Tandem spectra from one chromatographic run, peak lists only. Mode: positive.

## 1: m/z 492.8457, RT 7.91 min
89.059 = 111 / 133.085 = 121 / 134.091 = 28 / 177.112 = 96 / 199.127 = 26
267.273 = 34 / 297.278 = 28 / 311.295 = 999 / 312.299 = 190 / 351.200 = 22

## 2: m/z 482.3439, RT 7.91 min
89.059 = 86 / 95.085 = 49 / 133.085 = 118 / 177.118 = 83 / 188.104 = 77
267.272 = 59 / 311.293 = 999 / 312.293 = 229 / 480.291 = 100 / 480.798 = 50

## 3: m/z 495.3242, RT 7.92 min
89.060 = 110 / 97.101 = 21 / 133.085 = 170 / 175.099 = 18 / 177.113 = 91
221.138 = 28 / 267.271 = 28 / 311.294 = 663 / 312.298 = 145 / 495.323 = 999

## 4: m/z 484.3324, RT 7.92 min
85.101 = 45 / 89.059 = 62 / 133.088 = 74 / 177.112 = 43 / 188.100 = 79
267.272 = 58 / 311.294 = 999 / 312.299 = 203 / 421.243 = 59 / 481.262 = 49

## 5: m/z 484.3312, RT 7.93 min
89.058 = 54 / 95.085 = 75 / 133.087 = 44 / 144.075 = 51 / 166.089 = 53
210.120 = 39 / 267.272 = 58 / 311.294 = 999 / 312.297 = 262 / 481.261 = 41

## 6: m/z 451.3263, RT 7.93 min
89.059 = 296 / 95.086 = 92 / 133.085 = 344 / 177.112 = 244 / 183.172 = 141
227.198 = 133 / 267.279 = 118 / 311.293 = 999 / 312.296 = 257 / 313.304 = 94

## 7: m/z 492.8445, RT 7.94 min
80.054 = 33 / 89.059 = 117 / 99.116 = 38 / 133.087 = 152 / 177.113 = 155
188.101 = 45 / 210.120 = 32 / 267.268 = 141 / 311.293 = 999 / 312.302 = 169

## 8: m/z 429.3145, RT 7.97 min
89.061 = 398 / 99.117 = 108 / 133.084 = 355 / 171.137 = 295 / 177.111 = 268
181.230 = 106 / 267.274 = 176 / 311.292 = 999 / 312.304 = 217 / 421.150 = 114

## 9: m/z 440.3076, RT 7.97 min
82.072 = 79 / 87.044 = 109 / 90.066 = 94 / 133.082 = 149 / 267.267 = 173
311.294 = 999 / 312.276 = 88 / 312.309 = 158 / 425.219 = 82 / 438.503 = 146

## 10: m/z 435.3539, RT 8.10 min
98.984 = 999 / 116.995 = 77 / 159.054 = 85 / 177.170 = 83 / 213.013 = 100
214.986 = 188 / 267.173 = 88 / 312.301 = 91 / 323.206 = 74 / 433.301 = 94

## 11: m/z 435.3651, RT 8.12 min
85.101 = 152 / 98.984 = 999 / 116.994 = 145 / 121.100 = 71 / 131.068 = 58
216.997 = 58 / 283.081 = 61 / 356.782 = 63 / 365.718 = 104 / 433.287 = 68

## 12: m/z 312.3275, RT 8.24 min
89.057 = 37 / 110.106 = 33 / 132.090 = 37 / 134.058 = 45 / 149.058 = 45
195.097 = 37 / 209.188 = 40 / 271.277 = 37 / 296.080 = 38 / 312.328 = 999

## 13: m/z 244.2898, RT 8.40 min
124.087 = 536 / 169.826 = 975 / 211.107 = 731 / 228.183 = 999 / 242.270 = 683
244.293 = 731

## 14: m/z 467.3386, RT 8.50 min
87.046 = 829 / 115.077 = 660 / 122.105 = 547 / 126.022 = 528 / 132.028 = 810
163.150 = 660 / 179.106 = 490 / 297.226 = 660 / 447.413 = 999 / 464.212 = 471

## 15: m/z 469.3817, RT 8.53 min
103.038 = 16 / 177.110 = 25 / 214.213 = 16 / 283.184 = 19 / 466.493 = 58
466.538 = 106 / 467.336 = 80 / 467.475 = 25 / 467.526 = 43 / 469.388 = 999

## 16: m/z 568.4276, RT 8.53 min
107.086 = 368 / 115.110 = 999 / 159.115 = 421 / 173.153 = 447 / 175.131 = 348
227.199 = 348 / 233.175 = 315 / 275.106 = 486 / 282.279 = 532 / 565.420 = 368

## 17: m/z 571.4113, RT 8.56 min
81.032 = 93 / 115.113 = 208 / 123.121 = 107 / 173.150 = 329 / 175.133 = 175
185.133 = 329 / 227.202 = 219 / 429.287 = 112 / 568.562 = 131 / 569.400 = 999

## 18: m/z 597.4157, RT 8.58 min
87.042 = 250 / 203.137 = 110 / 227.203 = 999 / 228.202 = 161 / 310.308 = 113
311.295 = 146 / 594.606 = 128 / 594.637 = 137 / 595.355 = 119 / 595.400 = 155

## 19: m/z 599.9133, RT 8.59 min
109.102 = 60 / 117.095 = 51 / 199.166 = 70 / 203.132 = 64 / 206.138 = 56
227.199 = 999 / 228.204 = 113 / 388.216 = 58 / 597.434 = 60 / 597.531 = 63

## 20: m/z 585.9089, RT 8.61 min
83.084 = 83 / 89.058 = 103 / 109.101 = 118 / 117.092 = 112 / 227.201 = 999
228.204 = 103 / 255.229 = 110 / 309.283 = 101 / 582.399 = 167 / 585.913 = 150

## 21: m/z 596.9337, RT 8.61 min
87.042 = 127 / 99.080 = 129 / 121.099 = 111 / 166.124 = 129 / 175.134 = 186
190.898 = 89 / 217.203 = 98 / 227.200 = 999 / 310.308 = 155 / 595.416 = 318

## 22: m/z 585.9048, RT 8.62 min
117.092 = 86 / 199.166 = 83 / 227.165 = 65 / 227.199 = 999 / 228.206 = 181
288.933 = 76 / 309.284 = 63 / 567.505 = 67 / 582.389 = 104 / 583.918 = 80

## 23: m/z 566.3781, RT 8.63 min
133.088 = 97 / 227.199 = 999 / 228.204 = 138 / 282.278 = 113 / 310.309 = 233
311.292 = 95 / 563.344 = 98 / 563.378 = 92 / 563.888 = 129 / 566.371 = 536

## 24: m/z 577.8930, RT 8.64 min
123.122 = 58 / 227.200 = 999 / 228.207 = 237 / 255.234 = 78 / 301.229 = 75
312.297 = 69 / 339.268 = 62 / 339.325 = 813 / 340.328 = 181 / 575.379 = 93

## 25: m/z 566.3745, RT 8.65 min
227.201 = 999 / 228.207 = 260 / 257.142 = 92 / 282.281 = 196 / 299.311 = 131
310.313 = 167 / 563.373 = 65 / 563.903 = 109 / 564.791 = 73 / 566.373 = 884

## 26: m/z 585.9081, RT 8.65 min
185.110 = 79 / 227.199 = 999 / 228.202 = 208 / 273.195 = 79 / 333.194 = 93
558.017 = 74 / 582.362 = 74 / 582.864 = 70 / 583.407 = 77 / 585.908 = 345

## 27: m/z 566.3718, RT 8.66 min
133.091 = 49 / 199.176 = 43 / 227.202 = 350 / 255.234 = 50 / 281.292 = 48
282.277 = 113 / 283.261 = 53 / 310.311 = 76 / 328.348 = 42 / 566.373 = 999

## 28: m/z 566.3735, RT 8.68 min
157.119 = 50 / 171.138 = 52 / 183.169 = 50 / 199.169 = 49 / 227.202 = 446
310.304 = 50 / 311.314 = 73 / 563.891 = 78 / 564.394 = 70 / 566.375 = 999

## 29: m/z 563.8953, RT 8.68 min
199.174 = 113 / 227.200 = 999 / 228.210 = 152 / 282.277 = 261 / 283.262 = 229
310.310 = 317 / 311.311 = 96 / 327.336 = 96 / 561.326 = 199 / 562.325 = 150

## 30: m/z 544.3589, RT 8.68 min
227.198 = 999 / 228.203 = 147 / 232.179 = 61 / 255.238 = 59 / 256.214 = 70
267.180 = 64 / 311.298 = 105 / 333.194 = 88 / 541.389 = 90 / 544.360 = 703

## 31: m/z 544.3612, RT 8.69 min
133.084 = 107 / 177.116 = 59 / 186.122 = 58 / 227.200 = 677 / 228.207 = 87
265.091 = 43 / 517.096 = 48 / 541.380 = 49 / 542.381 = 63 / 544.361 = 999

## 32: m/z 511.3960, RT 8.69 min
115.964 = 70 / 155.079 = 70 / 170.135 = 74 / 256.265 = 90 / 284.293 = 144
354.377 = 74 / 508.546 = 675 / 509.477 = 88 / 509.551 = 400 / 511.400 = 999

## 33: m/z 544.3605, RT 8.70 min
81.002 = 107 / 85.100 = 99 / 87.045 = 90 / 99.083 = 90 / 139.058 = 90
175.138 = 189 / 227.199 = 491 / 228.205 = 197 / 261.163 = 96 / 544.362 = 999

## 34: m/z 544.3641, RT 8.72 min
99.078 = 72 / 186.130 = 70 / 208.909 = 74 / 227.203 = 351 / 255.234 = 68
493.996 = 82 / 537.338 = 90 / 541.530 = 82 / 542.368 = 78 / 544.363 = 999

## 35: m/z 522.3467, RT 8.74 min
167.053 = 85 / 183.204 = 80 / 227.200 = 999 / 228.202 = 80 / 255.229 = 125
301.152 = 97 / 305.799 = 82 / 339.280 = 80 / 495.840 = 82 / 522.344 = 502

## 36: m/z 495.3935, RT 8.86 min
98.942 = 111 / 98.985 = 999 / 116.997 = 123 / 241.169 = 111 / 267.165 = 145
290.254 = 111 / 293.810 = 123 / 435.360 = 209 / 436.352 = 117 / 457.352 = 114

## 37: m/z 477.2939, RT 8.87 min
98.984 = 999 / 116.977 = 66 / 135.121 = 56 / 171.022 = 59 / 267.179 = 180
309.103 = 73 / 421.223 = 112 / 435.370 = 157 / 436.360 = 103 / 474.360 = 60

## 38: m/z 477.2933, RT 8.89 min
98.984 = 999 / 116.993 = 62 / 131.082 = 42 / 267.172 = 131 / 306.222 = 54
309.109 = 58 / 365.177 = 69 / 435.363 = 140 / 436.357 = 74 / 474.308 = 51

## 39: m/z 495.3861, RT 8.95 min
98.984 = 999 / 116.995 = 67 / 140.968 = 72 / 197.177 = 72 / 267.172 = 209
435.367 = 206 / 436.359 = 87 / 444.194 = 72 / 457.344 = 141 / 493.551 = 143

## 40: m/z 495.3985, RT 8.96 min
87.046 = 66 / 98.985 = 999 / 116.992 = 94 / 226.801 = 44 / 267.177 = 132
348.981 = 44 / 435.360 = 182 / 436.365 = 76 / 457.343 = 58 / 493.560 = 54

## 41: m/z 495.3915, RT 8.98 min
87.039 = 60 / 98.984 = 999 / 99.118 = 64 / 116.997 = 139 / 267.171 = 125
268.175 = 103 / 435.362 = 98 / 457.341 = 84 / 493.449 = 62 / 493.555 = 72

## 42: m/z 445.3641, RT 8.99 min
95.083 = 287 / 135.113 = 270 / 137.131 = 254 / 173.089 = 237 / 193.085 = 409
307.296 = 336 / 430.082 = 319 / 443.298 = 688 / 443.327 = 999 / 445.363 = 565

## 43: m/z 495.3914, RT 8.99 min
85.103 = 98 / 98.984 = 999 / 99.116 = 66 / 116.995 = 115 / 187.047 = 65
267.176 = 75 / 415.039 = 80 / 435.357 = 162 / 436.357 = 85 / 493.545 = 78

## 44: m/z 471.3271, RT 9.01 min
87.042 = 83 / 94.073 = 73 / 207.042 = 64 / 251.030 = 51 / 318.955 = 70
356.716 = 73 / 411.220 = 51 / 468.546 = 150 / 469.317 = 140 / 471.331 = 999

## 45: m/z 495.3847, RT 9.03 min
86.105 = 59 / 90.977 = 52 / 98.984 = 999 / 116.996 = 115 / 233.180 = 48
267.172 = 252 / 435.366 = 106 / 436.358 = 67 / 457.347 = 69 / 492.540 = 52

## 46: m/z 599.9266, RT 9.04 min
87.045 = 280 / 189.073 = 207 / 203.116 = 243 / 227.200 = 999 / 228.205 = 248
255.227 = 740 / 261.171 = 269 / 469.328 = 305 / 597.475 = 321 / 597.512 = 274

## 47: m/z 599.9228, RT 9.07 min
87.044 = 999 / 101.096 = 190 / 175.133 = 328 / 204.150 = 241 / 227.200 = 518
255.235 = 968 / 337.875 = 179 / 372.240 = 195 / 598.390 = 271 / 599.927 = 983

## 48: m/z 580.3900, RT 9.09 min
115.073 = 83 / 117.090 = 150 / 157.115 = 74 / 227.200 = 188 / 244.170 = 79
255.234 = 102 / 280.280 = 90 / 282.283 = 80 / 372.179 = 65 / 580.388 = 999

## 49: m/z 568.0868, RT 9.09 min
281.293 = 150 / 282.279 = 772 / 283.281 = 178 / 299.307 = 162 / 309.325 = 67
310.311 = 999 / 311.314 = 170 / 327.338 = 175 / 565.568 = 676 / 566.571 = 410

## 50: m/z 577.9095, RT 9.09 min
81.031 = 441 / 101.097 = 360 / 117.088 = 999 / 175.134 = 735 / 215.144 = 419
227.202 = 668 / 233.180 = 397 / 255.232 = 389 / 282.277 = 514 / 575.370 = 705

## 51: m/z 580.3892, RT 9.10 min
87.046 = 75 / 99.078 = 82 / 117.091 = 91 / 233.173 = 75 / 255.227 = 266
282.282 = 76 / 283.263 = 101 / 310.308 = 78 / 577.912 = 141 / 580.386 = 999

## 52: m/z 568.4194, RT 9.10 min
281.296 = 137 / 282.280 = 963 / 283.282 = 155 / 299.306 = 144 / 309.327 = 236
310.310 = 999 / 311.317 = 310 / 327.337 = 130 / 565.567 = 980 / 566.572 = 382

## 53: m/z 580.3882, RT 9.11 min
117.090 = 114 / 175.135 = 134 / 186.123 = 66 / 215.147 = 81 / 247.828 = 75
255.232 = 162 / 282.291 = 87 / 283.273 = 60 / 474.352 = 70 / 580.388 = 999

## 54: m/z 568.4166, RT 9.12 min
281.298 = 122 / 282.280 = 974 / 283.281 = 241 / 299.305 = 253 / 309.325 = 178
310.310 = 999 / 311.315 = 244 / 327.335 = 224 / 565.568 = 809 / 566.568 = 380

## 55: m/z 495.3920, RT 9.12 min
98.984 = 999 / 259.113 = 87 / 267.143 = 83 / 267.175 = 130 / 284.176 = 87
435.358 = 170 / 436.369 = 123 / 437.245 = 103 / 457.342 = 94 / 493.534 = 89

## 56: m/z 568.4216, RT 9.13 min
281.297 = 168 / 282.280 = 704 / 283.279 = 207 / 299.306 = 207 / 309.325 = 157
310.311 = 774 / 311.314 = 183 / 327.334 = 109 / 565.567 = 999 / 566.570 = 544

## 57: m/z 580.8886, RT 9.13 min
81.028 = 319 / 101.100 = 229 / 117.092 = 999 / 155.138 = 277 / 175.135 = 927
215.150 = 289 / 227.199 = 349 / 247.832 = 265 / 283.267 = 349 / 565.581 = 313

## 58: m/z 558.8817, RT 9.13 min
87.047 = 250 / 123.119 = 140 / 124.086 = 999 / 137.102 = 191 / 175.128 = 144
176.143 = 144 / 227.201 = 318 / 255.232 = 563 / 542.762 = 182 / 558.873 = 758

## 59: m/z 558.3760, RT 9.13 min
81.031 = 141 / 87.043 = 169 / 124.086 = 600 / 176.966 = 106 / 227.201 = 207
255.235 = 135 / 270.282 = 100 / 283.167 = 109 / 556.399 = 195 / 558.375 = 999

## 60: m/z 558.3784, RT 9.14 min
87.047 = 200 / 117.086 = 142 / 124.085 = 599 / 227.197 = 121 / 259.927 = 91
261.166 = 112 / 342.782 = 100 / 372.093 = 128 / 555.432 = 189 / 558.376 = 999

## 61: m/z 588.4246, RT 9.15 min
99.080 = 447 / 215.155 = 460 / 223.936 = 473 / 305.870 = 552 / 340.750 = 526
476.192 = 473 / 558.033 = 671 / 585.406 = 618 / 586.043 = 842 / 588.416 = 999

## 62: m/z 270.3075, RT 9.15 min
127.075 = 511 / 146.917 = 422 / 149.124 = 533 / 181.107 = 844 / 185.138 = 666
195.082 = 999 / 213.121 = 577 / 252.162 = 622

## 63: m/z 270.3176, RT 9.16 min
81.072 = 33 / 98.106 = 51 / 198.118 = 47 / 244.127 = 63 / 244.227 = 39
270.316 = 999

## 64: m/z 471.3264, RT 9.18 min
99.042 = 58 / 131.086 = 55 / 235.150 = 61 / 267.173 = 70 / 385.330 = 92
435.314 = 58 / 435.342 = 86 / 469.363 = 86 / 471.325 = 999

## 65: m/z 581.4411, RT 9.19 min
177.113 = 73 / 215.150 = 66 / 331.218 = 75 / 371.232 = 90 / 387.239 = 79
505.340 = 70 / 546.568 = 70 / 563.541 = 75 / 579.545 = 99 / 581.445 = 999

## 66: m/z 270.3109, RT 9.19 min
85.101 = 124 / 99.080 = 53 / 123.120 = 47 / 189.112 = 38 / 197.193 = 51
235.158 = 62 / 253.217 = 62 / 270.315 = 999

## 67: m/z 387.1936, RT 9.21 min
82.078 = 108 / 137.134 = 87 / 209.165 = 93 / 213.142 = 93 / 283.264 = 84
339.345 = 74 / 341.191 = 139 / 385.124 = 99 / 385.331 = 74 / 387.198 = 999

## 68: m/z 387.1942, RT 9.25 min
176.116 = 79 / 207.035 = 109 / 339.334 = 76 / 340.362 = 56 / 341.199 = 92
361.101 = 79 / 371.238 = 69 / 385.257 = 142 / 385.339 = 82 / 387.197 = 999

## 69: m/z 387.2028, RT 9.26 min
95.084 = 49 / 153.130 = 93 / 196.167 = 51 / 219.167 = 59 / 283.268 = 53
339.335 = 65 / 341.192 = 63 / 385.256 = 150 / 385.357 = 72 / 387.200 = 999

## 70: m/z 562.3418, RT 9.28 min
281.299 = 153 / 282.279 = 998 / 283.280 = 142 / 299.305 = 191 / 309.329 = 138
310.312 = 999 / 311.323 = 145 / 327.339 = 137 / 559.381 = 449 / 560.385 = 163

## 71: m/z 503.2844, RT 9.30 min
190.902 = 59 / 321.280 = 55 / 339.283 = 55 / 354.122 = 59 / 429.272 = 84
457.281 = 77 / 485.352 = 67 / 501.309 = 107 / 501.480 = 64 / 503.279 = 999

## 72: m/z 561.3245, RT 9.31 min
124.088 = 272 / 281.297 = 183 / 282.278 = 682 / 309.330 = 105 / 310.310 = 453
327.336 = 107 / 515.314 = 81 / 559.379 = 999 / 559.499 = 118 / 561.326 = 770

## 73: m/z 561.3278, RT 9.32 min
124.089 = 134 / 189.132 = 99 / 266.002 = 114 / 281.294 = 190 / 282.278 = 438
299.304 = 232 / 310.308 = 559 / 457.274 = 99 / 559.383 = 999 / 561.326 = 774

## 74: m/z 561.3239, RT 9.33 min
81.033 = 89 / 124.088 = 398 / 281.294 = 97 / 282.281 = 999 / 309.780 = 97
310.312 = 818 / 515.309 = 114 / 558.554 = 92 / 559.381 = 967 / 561.319 = 731

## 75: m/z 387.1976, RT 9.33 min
89.057 = 73 / 95.084 = 82 / 149.135 = 49 / 217.083 = 110 / 234.175 = 119
341.206 = 104 / 385.242 = 171 / 385.284 = 168 / 387.197 = 999

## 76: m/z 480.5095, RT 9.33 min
88.044 = 73 / 98.977 = 83 / 124.939 = 67 / 133.083 = 67 / 216.157 = 73
257.266 = 86 / 267.173 = 73 / 285.308 = 86 / 437.358 = 86 / 480.513 = 999

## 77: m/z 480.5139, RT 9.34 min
81.070 = 36 / 87.040 = 33 / 98.983 = 238 / 117.000 = 80 / 138.123 = 40
228.238 = 78 / 243.239 = 38 / 352.192 = 39 / 388.313 = 46 / 480.517 = 999

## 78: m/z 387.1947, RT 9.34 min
135.124 = 99 / 173.097 = 88 / 180.874 = 76 / 224.059 = 90 / 283.156 = 102
341.189 = 85 / 371.224 = 111 / 385.252 = 154 / 385.290 = 76 / 387.196 = 999

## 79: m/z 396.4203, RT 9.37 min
89.060 = 94 / 161.125 = 79 / 200.204 = 107 / 229.232 = 117 / 286.016 = 74
322.277 = 66 / 394.211 = 81 / 394.342 = 81 / 394.423 = 71 / 396.424 = 999

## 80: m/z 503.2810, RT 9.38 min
163.152 = 70 / 261.261 = 65 / 268.280 = 80 / 269.225 = 94 / 312.300 = 73
483.315 = 75 / 501.305 = 92 / 501.352 = 155 / 501.435 = 97 / 503.280 = 999

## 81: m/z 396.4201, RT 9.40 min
147.103 = 69 / 157.125 = 71 / 172.172 = 102 / 190.896 = 60 / 216.253 = 80
303.100 = 96 / 326.345 = 69 / 379.314 = 99 / 394.211 = 52 / 396.425 = 999

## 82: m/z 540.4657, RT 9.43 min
184.126 = 131 / 281.295 = 111 / 282.282 = 999 / 284.293 = 96 / 299.305 = 198
403.326 = 124 / 537.542 = 228 / 537.604 = 101 / 538.551 = 124 / 538.584 = 195

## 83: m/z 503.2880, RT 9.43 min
87.046 = 65 / 109.077 = 63 / 203.077 = 72 / 240.260 = 54 / 311.300 = 98
425.286 = 95 / 500.465 = 54 / 501.317 = 54 / 501.379 = 100 / 503.287 = 999

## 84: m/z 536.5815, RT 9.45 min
169.040 = 92 / 187.155 = 114 / 255.250 = 112 / 281.291 = 116 / 282.280 = 592
284.298 = 95 / 299.305 = 201 / 363.161 = 92 / 533.331 = 90 / 536.578 = 999

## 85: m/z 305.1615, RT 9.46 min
113.055 = 380 / 152.122 = 460 / 271.113 = 819 / 303.141 = 999 / 303.305 = 420

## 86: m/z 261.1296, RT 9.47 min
189.087 = 54 / 220.136 = 83 / 244.177 = 56 / 261.130 = 999

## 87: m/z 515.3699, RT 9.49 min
98.987 = 684 / 169.199 = 999 / 171.132 = 657 / 254.147 = 684 / 284.270 = 867
347.210 = 710 / 353.255 = 736 / 428.266 = 867 / 511.547 = 815 / 513.428 = 894

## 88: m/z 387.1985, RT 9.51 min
96.000 = 42 / 160.121 = 57 / 283.160 = 45 / 295.207 = 59 / 299.031 = 62
299.061 = 43 / 341.193 = 210 / 385.248 = 159 / 385.285 = 127 / 387.198 = 999

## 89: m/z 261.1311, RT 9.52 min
205.062 = 47 / 220.096 = 92 / 246.048 = 69 / 259.113 = 45 / 261.131 = 999

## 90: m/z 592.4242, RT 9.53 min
117.094 = 463 / 178.111 = 298 / 282.274 = 218 / 283.265 = 258 / 310.312 = 999
311.172 = 212 / 445.220 = 225 / 589.364 = 582 / 590.411 = 265 / 592.422 = 569

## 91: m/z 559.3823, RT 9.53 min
105.075 = 127 / 124.086 = 384 / 125.098 = 124 / 126.063 = 124 / 265.269 = 151
457.273 = 120 / 556.540 = 137 / 557.360 = 209 / 557.422 = 127 / 559.381 = 999

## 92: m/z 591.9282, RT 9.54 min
101.100 = 326 / 143.084 = 282 / 187.111 = 253 / 190.910 = 290 / 283.265 = 253
310.309 = 999 / 588.417 = 413 / 589.352 = 362 / 589.419 = 268 / 590.370 = 355

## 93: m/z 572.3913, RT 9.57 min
195.129 = 407 / 227.205 = 558 / 275.140 = 523 / 283.268 = 535 / 290.062 = 569
311.289 = 941 / 552.538 = 430 / 569.316 = 639 / 570.451 = 418 / 570.555 = 999

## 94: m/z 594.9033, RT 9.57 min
203.126 = 161 / 227.200 = 318 / 283.262 = 256 / 310.308 = 207 / 327.341 = 172
576.579 = 195 / 591.925 = 168 / 592.418 = 451 / 592.928 = 390 / 594.904 = 999

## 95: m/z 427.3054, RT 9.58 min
97.101 = 40 / 168.055 = 42 / 180.115 = 108 / 190.898 = 60 / 425.293 = 62
425.461 = 55 / 427.305 = 999

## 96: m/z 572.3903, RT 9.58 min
87.044 = 228 / 195.132 = 133 / 219.180 = 137 / 284.298 = 137 / 305.191 = 133
429.279 = 127 / 569.908 = 163 / 570.429 = 153 / 570.569 = 192 / 572.394 = 999

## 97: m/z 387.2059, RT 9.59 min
225.107 = 277 / 237.129 = 287 / 275.310 = 240 / 299.148 = 259 / 313.036 = 240
341.195 = 684 / 370.301 = 231 / 385.172 = 240 / 385.217 = 231 / 385.263 = 999

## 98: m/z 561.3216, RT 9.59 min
124.084 = 114 / 125.070 = 46 / 282.283 = 234 / 310.309 = 111 / 513.362 = 78
515.307 = 102 / 558.881 = 51 / 559.381 = 999 / 559.521 = 140 / 561.328 = 750

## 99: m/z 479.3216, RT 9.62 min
98.985 = 999 / 116.996 = 412 / 124.938 = 137 / 177.164 = 117 / 226.218 = 117
228.237 = 201 / 256.267 = 251 / 411.405 = 114 / 435.360 = 375 / 479.321 = 945

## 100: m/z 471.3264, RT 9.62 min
283.138 = 56 / 284.226 = 79 / 414.135 = 82 / 427.272 = 45 / 469.315 = 121
469.360 = 127 / 469.550 = 76 / 471.333 = 999

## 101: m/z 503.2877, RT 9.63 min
109.063 = 58 / 168.077 = 101 / 288.226 = 68 / 399.230 = 75 / 444.213 = 75
457.283 = 141 / 500.535 = 93 / 501.336 = 108 / 501.383 = 70 / 503.284 = 999

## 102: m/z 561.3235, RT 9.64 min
124.085 = 275 / 126.058 = 93 / 175.037 = 91 / 309.333 = 102 / 310.306 = 136
415.233 = 106 / 515.325 = 162 / 516.323 = 95 / 559.380 = 939 / 561.327 = 999

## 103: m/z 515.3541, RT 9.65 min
197.077 = 80 / 219.117 = 44 / 227.199 = 53 / 228.204 = 55 / 257.265 = 95
283.275 = 62 / 512.511 = 157 / 513.258 = 72 / 513.379 = 53 / 515.356 = 999

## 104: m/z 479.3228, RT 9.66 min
98.983 = 999 / 116.995 = 140 / 124.939 = 79 / 256.263 = 108 / 257.264 = 123
311.129 = 121 / 435.356 = 192 / 465.387 = 101 / 476.409 = 101 / 479.327 = 763

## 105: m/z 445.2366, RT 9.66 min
149.022 = 155 / 281.192 = 134 / 359.007 = 170 / 360.029 = 165 / 399.250 = 294
405.101 = 227 / 443.130 = 149 / 443.249 = 139 / 443.298 = 999 / 443.338 = 520

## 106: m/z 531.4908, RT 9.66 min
198.013 = 140 / 198.910 = 140 / 216.816 = 128 / 246.069 = 112 / 250.253 = 100
362.153 = 161 / 463.010 = 100 / 528.860 = 104 / 529.336 = 181 / 531.486 = 999

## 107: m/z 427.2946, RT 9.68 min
90.978 = 152 / 117.092 = 82 / 139.112 = 68 / 171.136 = 65 / 213.122 = 82
225.150 = 130 / 233.176 = 71 / 424.501 = 68 / 425.295 = 65 / 427.299 = 999

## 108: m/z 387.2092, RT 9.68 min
252.159 = 137 / 284.153 = 122 / 297.338 = 106 / 341.192 = 174 / 342.193 = 127
345.228 = 100 / 353.215 = 122 / 383.074 = 106 / 385.254 = 999 / 385.333 = 153

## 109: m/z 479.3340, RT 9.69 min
98.984 = 999 / 144.142 = 101 / 228.233 = 303 / 264.780 = 114 / 267.173 = 212
297.957 = 192 / 311.134 = 145 / 435.361 = 185 / 450.489 = 118 / 465.747 = 168

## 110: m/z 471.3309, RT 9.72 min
85.101 = 45 / 119.088 = 38 / 141.129 = 44 / 158.963 = 39 / 231.155 = 48
283.183 = 45 / 427.262 = 65 / 429.000 = 45 / 468.320 = 59 / 471.328 = 999

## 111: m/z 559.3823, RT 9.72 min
87.044 = 119 / 124.087 = 156 / 457.273 = 72 / 461.239 = 72 / 515.314 = 69
537.536 = 72 / 556.391 = 98 / 556.545 = 89 / 557.375 = 78 / 559.380 = 999

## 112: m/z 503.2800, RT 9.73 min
245.167 = 59 / 284.151 = 70 / 291.282 = 77 / 294.284 = 81 / 353.232 = 114
387.054 = 101 / 399.245 = 75 / 457.289 = 64 / 458.286 = 131 / 503.285 = 999

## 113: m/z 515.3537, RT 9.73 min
177.110 = 73 / 190.868 = 55 / 208.913 = 54 / 255.125 = 47 / 512.398 = 62
512.516 = 60 / 513.354 = 52 / 513.392 = 52 / 513.519 = 86 / 515.351 = 999

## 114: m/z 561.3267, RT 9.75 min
123.084 = 74 / 124.089 = 116 / 200.121 = 88 / 282.280 = 145 / 310.314 = 176
515.321 = 135 / 558.398 = 90 / 559.378 = 835 / 559.523 = 165 / 561.325 = 999

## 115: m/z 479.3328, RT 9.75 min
98.983 = 999 / 124.939 = 108 / 228.228 = 97 / 256.258 = 94 / 267.176 = 166
311.145 = 166 / 312.141 = 119 / 359.800 = 94 / 457.532 = 83 / 476.481 = 108

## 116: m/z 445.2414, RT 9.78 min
110.032 = 67 / 147.048 = 81 / 173.126 = 102 / 200.210 = 89 / 336.257 = 86
399.238 = 310 / 402.167 = 89 / 443.253 = 70 / 443.299 = 366 / 445.239 = 999

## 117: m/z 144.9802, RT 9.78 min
121.965 = 999 / 131.960 = 281 / 144.980 = 434

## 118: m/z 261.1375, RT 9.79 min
148.084 = 639 / 231.024 = 759 / 245.149 = 999

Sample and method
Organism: Homo sapiens
Mass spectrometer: maXis impact HD
Extract: 90% ethanol-water
Method: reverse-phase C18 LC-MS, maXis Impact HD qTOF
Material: stool (fecal swab)
Dataset: American Gut Phase 1 - Metabolomics
Accession: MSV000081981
